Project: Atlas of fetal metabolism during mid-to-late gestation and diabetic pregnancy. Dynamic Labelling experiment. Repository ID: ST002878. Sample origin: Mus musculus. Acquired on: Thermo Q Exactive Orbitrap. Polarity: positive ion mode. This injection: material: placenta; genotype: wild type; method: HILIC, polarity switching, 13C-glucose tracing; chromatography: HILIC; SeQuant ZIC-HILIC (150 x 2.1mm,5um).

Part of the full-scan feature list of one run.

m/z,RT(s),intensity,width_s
303.9027,1592,2.5e3,23
223.1687,1595,4.2e3,93
394.1882,1595,4.1e3,100
99.0443,1595,3.9e3,220
238.1543,1599,3.5e3,40
155.1176,1602,3.7e3,106
309.1800,1602,3.6e3,60
83.0860,1602,3.5e3,27
505.2198,1602,3.2e3,47
244.1903,1602,3.2e3,80
141.0657,1602,3.2e3,93
252.0247,1602,2.9e3,23
217.1584,1602,2.8e3,40
146.0809,1602,2.7e3,36
112.1082,1605,5.0e4,107
392.2864,1605,3.8e3,50
153.0657,1605,3.4e3,50
438.1776,1605,3.3e3,87
104.0709,1609,1.1e5,646
90.0918,1609,6.0e4,53
169.0969,1609,3.9e3,210
195.1127,1609,3.6e3,73
197.1170,1609,3.4e3,33
88.0219,1609,2.9e3,30
504.8598,1609,2.7e3,43
277.1063,1609,2.3e3,27
95.0859,1612,1.0e5,20
141.1133,1612,1.9e4,110
210.1851,1612,3.5e3,30
143.0895,1612,2.9e3,27
212.1118,1615,4.8e3,30
178.0353,1615,3.6e3,27
96.0448,1619,3.5e3,120
198.1484,1622,4.0e3,17
284.1678,1622,3.4e3,103
233.1895,1622,3.1e3,80
121.0648,1622,3.0e3,36
271.2259,1622,2.8e3,87
388.2106,1625,3.3e3,47
200.1837,1625,3.1e3,43
254.1492,1625,2.6e3,20
334.1109,1629,5.3e3,27
113.0962,1629,3.3e3,103
149.0200,1629,2.5e3,20
95.0607,1632,8.6e4,30
182.0479,1632,4.3e3,47
264.1587,1632,3.9e3,110
81.0259,1632,3.1e3,33
120.0237,1632,2.9e3,13
133.0858,1632,2.7e3,30
486.2791,1636,3.3e3,37
148.1118,1636,3.3e3,43
167.1177,1636,3.0e3,33
112.1299,1636,3.0e3,27
537.1645,1636,2.8e3,43
369.2008,1636,2.5e3,17
165.1020,1639,3.4e3,23
130.1538,1642,6.7e3,56
154.0530,1642,2.8e3,27
170.0810,1645,3.7e3,23
222.1482,1645,3.0e3,57
131.1623,1649,1.2e5,37
95.0607,1649,7.4e4,17
285.1800,1649,3.8e3,60
184.0966,1649,3.2e3,20
421.1984,1649,2.9e3,30
214.1068,1649,2.9e3,33
280.1616,1649,2.3e3,23
394.1882,1652,3.6e3,43
99.0807,1652,3.1e3,13
228.0060,1652,2.7e3,27
114.0914,1655,1.8e5,40
112.1212,1655,4.9e3,20
185.1281,1655,2.6e3,23
227.2476,1659,3.8e3,20
243.9360,1659,3.4e3,56
130.1539,1662,1.2e4,27
